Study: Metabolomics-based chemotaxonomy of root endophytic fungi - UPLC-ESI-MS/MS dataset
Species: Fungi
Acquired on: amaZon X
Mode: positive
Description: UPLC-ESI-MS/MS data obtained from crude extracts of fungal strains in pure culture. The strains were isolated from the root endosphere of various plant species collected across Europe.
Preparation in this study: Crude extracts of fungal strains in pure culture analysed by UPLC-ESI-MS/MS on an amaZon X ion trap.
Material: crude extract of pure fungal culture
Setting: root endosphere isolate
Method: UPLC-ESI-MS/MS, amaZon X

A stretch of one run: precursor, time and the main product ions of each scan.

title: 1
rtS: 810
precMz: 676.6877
mz: [218.103, 232.119, 250.077, 336.133, 337.164, 338.160, 350.125, 351.200, 352.137, 354.160, 368.177, 449.203, 450.293, 463.247, 464.187, 549.243, 550.260, 563.276, 564.232, 565.273]
intensity: [17, 7, 3, 80, 18, 3, 45, 7, 2, 10, 3, 13, 5, 35, 6, 38, 10, 100, 20, 5]

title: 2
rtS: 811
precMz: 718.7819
mz: [232.114, 246.078, 350.135, 351.216, 364.191, 365.207, 366.127, 368.169, 382.164, 477.170, 491.274, 492.238, 493.232, 495.254, 575.519, 591.279, 592.290, 593.359, 700.562, 701.348]
intensity: [12, 4, 34, 6, 62, 18, 2, 3, 7, 7, 20, 6, 2, 3, 2, 100, 27, 4, 2, 3]

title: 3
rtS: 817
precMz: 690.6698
mz: [218.095, 232.077, 236.229, 250.089, 336.134, 337.174, 350.147, 351.128, 352.123, 354.188, 368.204, 369.151, 463.240, 464.250, 477.267, 478.202, 519.247, 549.463, 550.454, 563.259, 564.262, 577.270, 578.240, 579.270, 646.301, 688.336]
intensity: [6, 15, 3, 2, 43, 9, 100, 19, 4, 5, 8, 3, 25, 7, 14, 3, 3, 6, 3, 93, 22, 54, 7, 4, 3, 20]

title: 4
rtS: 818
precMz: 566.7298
mz: [193.126, 341.301, 342.286, 370.306, 385.734, 386.245, 386.700, 387.230, 387.769, 388.242, 388.748, 389.302, 430.257, 433.271, 436.273, 489.179, 507.151, 508.342, 509.130]
intensity: [2, 67, 14, 2, 6, 5, 2, 100, 18, 42, 18, 3, 4, 4, 2, 3, 7, 4, 4]

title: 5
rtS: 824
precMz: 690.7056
mz: [210.098, 218.120, 232.092, 233.085, 268.146, 336.132, 337.128, 338.163, 350.162, 351.088, 351.234, 352.151, 354.120, 368.181, 463.218, 464.260, 477.250, 478.231, 479.241, 495.234, 509.357, 549.425, 550.479, 563.241, 564.285, 565.308, 577.235, 578.304, 579.263, 643.330, 688.332]
intensity: [3, 7, 9, 3, 3, 43, 5, 4, 100, 11, 4, 5, 4, 5, 22, 10, 14, 4, 3, 3, 3, 9, 3, 83, 22, 3, 47, 16, 4, 3, 10]

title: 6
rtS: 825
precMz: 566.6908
mz: [269.958, 271.955, 293.179, 312.206, 314.182, 341.271, 352.246, 370.355, 371.434, 385.669, 386.135, 387.226, 387.758, 388.212, 388.802, 389.197, 415.357, 420.216, 453.327, 454.444, 465.289, 495.337, 507.143, 508.193, 509.289, 511.109, 518.991, 532.434, 533.293, 540.374, 547.268, 548.112, 548.483, 549.307, 550.396, 557.242]
intensity: [9, 11, 9, 13, 11, 77, 17, 84, 16, 21, 26, 100, 23, 28, 14, 9, 8, 10, 9, 11, 11, 9, 19, 9, 9, 15, 12, 8, 15, 8, 18, 21, 15, 28, 28, 14]

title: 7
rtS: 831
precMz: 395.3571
mz: [173.077, 185.155, 195.113, 199.113, 201.117, 211.130, 215.130, 239.161, 241.111, 251.136, 252.149, 253.166, 265.139, 267.143, 268.162, 269.154, 270.190, 271.166, 272.165, 279.171, 283.204, 293.167, 294.182, 297.182, 307.260, 308.196, 311.211, 312.181, 313.174, 325.204, 335.248, 337.230, 375.338, 376.387, 377.289, 378.271]
intensity: [5, 5, 3, 5, 6, 9, 4, 4, 15, 31, 12, 14, 4, 5, 14, 34, 9, 15, 4, 9, 7, 41, 8, 9, 18, 7, 87, 18, 3, 17, 15, 7, 5, 5, 100, 30]

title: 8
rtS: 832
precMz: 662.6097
mz: [196.125, 218.073, 219.093, 336.161, 337.132, 338.146, 354.148, 449.249, 450.216, 451.253, 467.262, 535.221, 549.229, 550.260, 551.286, 562.261]
intensity: [3, 12, 2, 100, 21, 4, 9, 42, 6, 2, 2, 2, 99, 20, 5, 2]

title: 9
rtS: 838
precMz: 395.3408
mz: [183.060, 185.066, 199.145, 209.069, 211.056, 213.167, 227.101, 229.107, 241.113, 251.203, 253.212, 255.069, 267.108, 268.148, 269.217, 270.174, 271.116, 283.141, 293.196, 294.161, 296.282, 297.236, 307.253, 308.195, 311.185, 312.258, 323.137, 325.174, 335.125, 336.215, 337.226, 365.355, 375.253, 376.287, 377.310, 378.268]
intensity: [4, 12, 7, 4, 5, 8, 7, 6, 6, 35, 12, 6, 8, 14, 32, 10, 10, 7, 44, 7, 16, 10, 16, 6, 100, 15, 6, 18, 8, 6, 5, 3, 15, 10, 84, 34]

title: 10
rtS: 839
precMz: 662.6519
mz: [218.057, 336.142, 337.118, 338.146, 354.125, 449.244, 450.256, 467.266, 489.347, 549.255, 550.268, 551.213]
intensity: [10, 87, 16, 4, 10, 35, 9, 2, 4, 100, 26, 5]

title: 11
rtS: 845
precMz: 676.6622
mz: [196.161, 218.128, 232.082, 236.066, 336.160, 337.152, 338.126, 350.176, 351.200, 354.143, 368.168, 449.276, 450.245, 463.248, 464.207, 549.261, 550.226, 563.256, 564.272, 565.272]
intensity: [3, 9, 10, 3, 100, 17, 2, 44, 6, 8, 6, 11, 3, 27, 6, 53, 9, 100, 24, 5]

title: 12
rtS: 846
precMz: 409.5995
mz: [133.023, 137.044, 147.173, 159.079, 172.081, 173.127, 189.138, 195.186, 203.067, 217.121, 229.063, 231.128, 243.107, 256.143, 257.071, 267.170, 269.099, 279.997, 282.116, 283.135, 284.167, 285.153, 286.214, 296.356, 311.146, 321.228, 325.200, 336.217, 339.194, 340.218, 363.269, 367.264, 390.330, 391.240, 392.319, 393.255]
intensity: [8, 7, 8, 8, 45, 10, 15, 8, 13, 10, 10, 8, 7, 8, 16, 12, 7, 14, 7, 47, 12, 100, 20, 16, 10, 17, 8, 8, 40, 12, 12, 10, 14, 38, 34, 20]

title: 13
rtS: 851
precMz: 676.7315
mz: [218.072, 219.080, 232.103, 236.111, 336.166, 337.135, 338.164, 350.141, 351.154, 354.177, 355.183, 368.159, 449.244, 450.226, 463.243, 464.263, 465.262, 549.256, 550.256, 563.237, 564.285, 565.264, 657.445]
intensity: [10, 4, 10, 2, 100, 18, 3, 54, 5, 12, 2, 6, 15, 6, 28, 8, 3, 43, 7, 92, 22, 8, 2]

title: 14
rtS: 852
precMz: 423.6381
mz: [159.019, 167.134, 195.029, 239.135, 267.159, 269.158, 279.177, 285.191, 293.191, 295.168, 296.286, 297.199, 298.158, 309.233, 310.205, 311.279, 312.269, 313.260, 324.337, 325.253, 326.254, 341.134, 349.259, 376.362, 377.258, 382.163, 394.254, 400.202, 400.726, 401.083, 403.247, 404.356, 405.318, 406.355, 407.374, 408.462]
intensity: [7, 5, 6, 5, 10, 20, 9, 7, 10, 8, 7, 95, 20, 60, 17, 75, 11, 6, 47, 28, 9, 7, 7, 6, 7, 10, 5, 5, 11, 7, 5, 18, 100, 42, 12, 5]

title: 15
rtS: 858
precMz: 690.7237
mz: [218.167, 232.125, 233.115, 236.106, 250.158, 335.708, 336.146, 337.121, 350.174, 351.163, 351.998, 354.097, 355.151, 368.149, 369.175, 463.243, 464.289, 477.245, 496.302, 521.213, 549.544, 563.277, 564.242, 565.231, 577.258, 578.279, 579.286, 646.271, 688.256]
intensity: [7, 12, 3, 3, 6, 2, 54, 9, 100, 25, 2, 7, 2, 9, 3, 32, 6, 18, 3, 3, 4, 90, 20, 6, 52, 12, 6, 2, 9]

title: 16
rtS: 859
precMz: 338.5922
mz: [107.111, 109.107, 111.097, 121.124, 123.124, 125.083, 128.017, 135.144, 137.137, 142.035, 149.123, 153.152, 155.946, 163.141, 170.140, 177.138, 181.175, 184.127, 191.107, 205.123, 207.152, 212.156, 221.187, 226.045, 233.133, 240.138, 247.185, 254.111, 268.260, 282.215, 296.348, 303.271, 304.276, 321.311, 322.334, 323.334]
intensity: [3, 9, 6, 9, 3, 4, 3, 10, 4, 5, 12, 3, 3, 10, 5, 7, 4, 3, 8, 5, 3, 3, 6, 3, 3, 7, 5, 4, 4, 10, 3, 100, 17, 77, 16, 2]

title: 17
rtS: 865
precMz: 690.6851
mz: [218.051, 232.095, 233.142, 250.045, 336.145, 337.162, 338.118, 350.168, 351.141, 352.205, 354.135, 368.193, 369.198, 421.200, 463.256, 464.215, 465.133, 477.258, 478.379, 507.397, 521.282, 522.250, 550.388, 563.272, 564.264, 565.250, 577.291, 578.217, 579.270, 653.426, 688.284]
intensity: [5, 15, 2, 6, 35, 9, 2, 100, 18, 5, 5, 12, 3, 2, 32, 8, 2, 13, 3, 3, 8, 3, 2, 97, 20, 4, 55, 10, 2, 2, 20]

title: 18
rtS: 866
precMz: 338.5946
mz: [107.081, 109.058, 111.122, 121.083, 123.156, 125.133, 128.092, 135.131, 137.168, 139.078, 142.164, 149.085, 163.097, 167.035, 177.115, 181.127, 191.123, 193.147, 205.144, 212.198, 219.103, 221.265, 226.185, 233.250, 240.202, 247.102, 261.184, 263.166, 265.094, 268.208, 282.172, 303.270, 304.322, 321.249, 322.208, 322.348]
intensity: [6, 8, 12, 6, 4, 7, 4, 14, 7, 4, 4, 12, 18, 8, 6, 4, 4, 6, 6, 4, 5, 4, 5, 8, 10, 6, 5, 6, 5, 8, 5, 100, 19, 89, 13, 4]

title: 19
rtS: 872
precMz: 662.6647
mz: [196.116, 218.042, 236.081, 336.164, 337.156, 354.130, 405.177, 449.219, 450.189, 467.295, 549.259, 550.224, 551.253, 562.176, 618.335]
intensity: [4, 11, 3, 97, 21, 12, 3, 29, 7, 3, 100, 22, 6, 3, 2]

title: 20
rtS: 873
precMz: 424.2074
mz: [128.120, 146.109, 154.020, 195.086, 215.132, 217.190, 294.361, 296.302, 297.267, 324.312, 325.295, 326.349, 332.266, 338.363, 339.361, 348.293, 350.366, 351.412, 360.274, 364.307, 365.248, 377.169, 378.349, 379.252, 388.417, 389.309, 394.373, 395.314, 396.386, 397.298, 404.418, 405.335, 406.353, 407.344, 408.427, 409.286]
intensity: [3, 4, 4, 6, 5, 4, 5, 26, 7, 88, 23, 6, 3, 22, 5, 4, 12, 8, 5, 9, 4, 8, 8, 4, 7, 4, 21, 5, 17, 4, 37, 20, 100, 46, 3, 3]

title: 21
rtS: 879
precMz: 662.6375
mz: [218.057, 236.086, 336.132, 337.122, 338.133, 354.147, 449.233, 450.266, 467.257, 549.257, 550.210, 551.260]
intensity: [14, 5, 86, 16, 4, 10, 33, 5, 3, 100, 22, 5]

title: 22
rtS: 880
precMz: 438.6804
mz: [139.999, 142.046, 158.098, 159.981, 183.147, 185.987, 239.083, 252.199, 294.179, 296.310, 297.267, 322.300, 323.219, 324.231, 336.293, 338.232, 339.329, 356.272, 368.307, 374.330, 376.338, 376.942, 379.318, 380.330, 391.272, 392.327, 393.414, 394.315, 396.363, 410.349, 411.255, 419.364, 420.333, 421.243, 421.374, 422.337]
intensity: [9, 17, 8, 17, 4, 13, 10, 4, 6, 100, 18, 12, 4, 11, 4, 12, 8, 5, 22, 16, 9, 5, 4, 6, 5, 86, 25, 17, 13, 41, 10, 10, 44, 9, 4, 27]

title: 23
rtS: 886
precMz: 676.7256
mz: [218.131, 219.086, 232.141, 236.073, 250.086, 336.146, 337.116, 338.231, 350.149, 351.211, 354.131, 368.200, 449.189, 450.298, 463.220, 464.250, 481.129, 549.268, 550.226, 562.312, 563.248, 564.233, 565.294, 632.448, 641.140]
intensity: [14, 3, 8, 4, 4, 88, 17, 3, 46, 10, 7, 4, 18, 4, 32, 6, 2, 55, 11, 2, 100, 23, 4, 2, 3]

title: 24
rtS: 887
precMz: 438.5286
mz: [132.053, 159.999, 161.114, 186.016, 187.092, 239.087, 296.337, 297.302, 299.150, 308.327, 317.134, 323.245, 324.282, 325.225, 338.357, 339.286, 340.291, 352.186, 366.319, 368.346, 374.223, 378.277, 381.173, 392.308, 393.328, 403.304, 405.334, 406.390, 408.485, 410.381, 411.320, 416.053, 419.440, 420.336, 421.263, 422.331]
intensity: [6, 12, 11, 6, 6, 5, 98, 14, 6, 10, 9, 8, 51, 8, 100, 14, 8, 8, 13, 12, 6, 8, 6, 29, 9, 7, 8, 14, 8, 22, 11, 6, 20, 59, 39, 34]

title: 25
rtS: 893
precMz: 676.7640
mz: [218.068, 232.077, 236.067, 250.107, 336.149, 337.151, 338.130, 350.142, 351.114, 354.116, 355.092, 368.179, 449.184, 463.237, 464.269, 549.221, 550.228, 563.268, 564.248, 565.187]
intensity: [9, 7, 4, 2, 85, 19, 5, 43, 12, 7, 3, 5, 13, 32, 5, 44, 6, 100, 20, 8]

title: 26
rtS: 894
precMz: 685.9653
mz: [196.083, 214.045, 427.247, 513.344, 515.365, 527.204, 528.258, 599.315, 639.321, 640.303, 641.285, 642.320, 668.294, 669.305, 670.271, 683.320]
intensity: [9, 3, 4, 4, 4, 2, 3, 5, 2, 100, 35, 4, 15, 8, 3, 3]

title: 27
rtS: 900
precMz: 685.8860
mz: [196.078, 197.023, 214.088, 405.206, 427.179, 515.295, 528.267, 599.237, 600.204, 640.315, 641.315, 642.260, 664.396, 666.248, 666.608, 668.307, 669.357, 679.345, 681.299, 683.384]
intensity: [10, 3, 5, 2, 3, 3, 3, 5, 3, 100, 26, 5, 3, 3, 2, 12, 6, 2, 3, 5]

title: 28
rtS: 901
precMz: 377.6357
mz: [121.138, 129.030, 131.049, 135.145, 142.094, 143.077, 144.062, 145.014, 149.139, 155.068, 157.055, 158.121, 159.091, 160.006, 171.097, 172.041, 173.072, 183.082, 185.067, 195.023, 197.111, 199.153, 209.099, 211.139, 223.032, 237.104, 251.129, 252.086, 253.136, 254.088, 279.124, 283.211, 293.186, 294.266, 307.284, 316.237]
intensity: [4, 15, 4, 3, 11, 5, 3, 4, 5, 7, 44, 7, 100, 9, 91, 9, 3, 10, 8, 4, 40, 7, 8, 11, 6, 9, 18, 8, 36, 5, 10, 3, 30, 4, 4, 4]

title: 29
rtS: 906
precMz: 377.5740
mz: [129.068, 155.063, 157.088, 159.105, 169.061, 171.115, 173.161, 183.103, 185.136, 195.080, 197.109, 198.087, 199.069, 209.088, 211.077, 213.110, 223.118, 225.180, 227.190, 237.141, 249.141, 250.160, 251.156, 252.164, 253.142, 265.174, 267.183, 269.167, 279.221, 283.207, 293.186, 294.151, 297.221, 307.205, 308.223, 321.234]
intensity: [6, 10, 29, 29, 7, 40, 5, 12, 15, 8, 15, 8, 5, 9, 7, 8, 13, 6, 12, 10, 14, 14, 76, 25, 30, 7, 5, 8, 13, 8, 100, 17, 13, 26, 6, 6]

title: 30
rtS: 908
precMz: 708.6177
mz: [551.286, 552.301, 579.228, 607.328, 608.314, 663.420, 664.369, 706.347]
intensity: [6, 3, 3, 31, 18, 100, 31, 3]

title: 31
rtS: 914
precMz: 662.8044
mz: [218.094, 219.097, 236.095, 336.151, 337.147, 338.175, 354.157, 405.158, 449.240, 450.217, 467.291, 489.364, 490.381, 495.227, 549.281, 550.259, 551.279, 552.186, 607.331]
intensity: [12, 2, 3, 85, 16, 2, 7, 4, 31, 8, 3, 13, 3, 4, 100, 25, 13, 2, 7]

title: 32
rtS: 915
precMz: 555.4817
mz: [221.988, 287.174, 313.065, 325.172, 327.194, 328.116, 347.100, 366.961, 371.225, 385.725, 405.113, 409.272, 413.147, 444.210, 449.205, 449.450, 450.334, 454.084, 468.218, 469.272, 483.218, 493.221, 494.534, 495.302, 511.145, 512.141, 514.334, 519.588, 524.980, 526.092, 536.227, 536.419, 537.321, 538.367, 539.054, 553.630]
intensity: [8, 8, 7, 9, 9, 5, 10, 6, 8, 5, 8, 5, 4, 4, 4, 5, 9, 4, 4, 4, 9, 11, 7, 4, 35, 9, 4, 5, 38, 17, 8, 8, 19, 11, 100, 4]

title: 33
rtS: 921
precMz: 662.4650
mz: [218.083, 219.072, 236.063, 336.138, 337.131, 338.147, 354.112, 355.321, 405.220, 406.232, 449.189, 450.224, 477.275, 489.348, 490.326, 495.192, 549.253, 550.265, 551.212, 552.266, 607.331]
intensity: [17, 2, 2, 100, 16, 4, 9, 2, 29, 5, 28, 6, 3, 70, 14, 4, 98, 21, 7, 3, 5]

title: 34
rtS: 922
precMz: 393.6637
mz: [134.067, 155.085, 183.119, 185.158, 195.016, 199.080, 209.087, 211.101, 212.129, 213.009, 215.076, 225.128, 226.207, 227.025, 241.081, 251.093, 265.145, 267.152, 268.125, 269.154, 270.080, 279.204, 283.227, 291.121, 293.090, 309.152, 319.213, 323.195, 324.197, 335.287, 336.195, 349.188, 375.261, 376.135]
intensity: [8, 2, 3, 3, 3, 10, 3, 6, 3, 4, 2, 4, 2, 3, 6, 6, 3, 22, 100, 39, 4, 2, 5, 3, 3, 8, 2, 5, 3, 15, 6, 2, 4, 2]

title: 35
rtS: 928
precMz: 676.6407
mz: [196.110, 218.109, 232.107, 233.178, 236.158, 336.133, 337.123, 338.105, 350.190, 351.194, 354.172, 368.216, 449.197, 463.252, 464.306, 481.298, 541.315, 549.244, 550.237, 563.264, 564.237, 565.246, 641.101]
intensity: [3, 11, 8, 5, 5, 84, 14, 3, 44, 9, 10, 4, 19, 28, 9, 3, 5, 36, 9, 100, 21, 5, 3]

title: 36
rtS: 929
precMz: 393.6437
mz: [134.103, 171.028, 185.115, 195.104, 199.109, 209.164, 211.110, 213.060, 221.077, 223.078, 225.113, 226.071, 227.106, 239.028, 241.116, 249.106, 251.111, 253.086, 267.093, 268.132, 269.153, 270.177, 279.144, 283.306, 296.269, 307.158, 309.147, 311.251, 322.210, 323.125, 335.218, 336.254, 337.263, 375.274, 376.329, 377.294]
intensity: [13, 5, 3, 4, 7, 4, 9, 4, 3, 3, 3, 3, 3, 3, 3, 4, 9, 4, 18, 100, 42, 4, 3, 5, 3, 4, 6, 4, 5, 5, 10, 4, 7, 8, 4, 5]

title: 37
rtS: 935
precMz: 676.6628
mz: [218.105, 219.077, 232.119, 236.072, 250.122, 336.134, 337.174, 338.193, 350.124, 351.199, 352.111, 354.149, 368.171, 449.235, 450.264, 463.221, 464.234, 549.251, 550.290, 551.278, 563.278, 564.270, 565.288, 642.072]
intensity: [10, 2, 10, 4, 4, 100, 20, 3, 51, 5, 3, 9, 3, 15, 5, 32, 7, 42, 11, 3, 90, 22, 2, 2]

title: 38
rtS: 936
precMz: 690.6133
mz: [218.114, 232.079, 233.120, 250.093, 336.186, 337.182, 338.136, 350.175, 351.138, 352.140, 354.161, 368.183, 463.275, 464.230, 477.253, 481.246, 490.449, 516.333, 563.293, 564.266, 565.222, 577.312, 578.232, 579.185, 687.335, 688.322]
intensity: [6, 14, 5, 2, 39, 8, 3, 100, 20, 4, 4, 10, 24, 8, 12, 3, 2, 4, 82, 21, 3, 45, 13, 5, 10, 25]

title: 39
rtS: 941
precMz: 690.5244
mz: [210.138, 218.074, 219.103, 232.064, 233.100, 236.058, 250.125, 251.105, 268.099, 336.138, 337.126, 350.155, 351.169, 352.159, 354.158, 368.157, 463.250, 464.262, 476.209, 477.255, 563.273, 564.285, 565.321, 577.282, 578.309, 579.182, 643.340, 688.315]
intensity: [4, 7, 3, 17, 2, 2, 4, 2, 2, 41, 10, 100, 18, 5, 6, 13, 39, 6, 3, 19, 88, 20, 7, 52, 14, 4, 2, 40]

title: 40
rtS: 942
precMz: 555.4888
mz: [199.209, 209.955, 217.147, 222.100, 234.976, 258.964, 281.058, 283.250, 300.219, 304.241, 311.365, 313.099, 327.116, 333.118, 347.289, 352.366, 361.091, 371.194, 385.663, 423.165, 425.116, 467.215, 483.325, 493.234, 511.226, 512.234, 513.125, 521.180, 524.987, 525.950, 527.147, 529.023, 531.399, 536.313, 537.411, 539.011]
intensity: [8, 10, 8, 11, 12, 13, 8, 9, 7, 8, 9, 19, 32, 7, 14, 8, 7, 10, 13, 9, 11, 14, 14, 7, 30, 8, 8, 7, 70, 14, 11, 7, 8, 7, 15, 100]
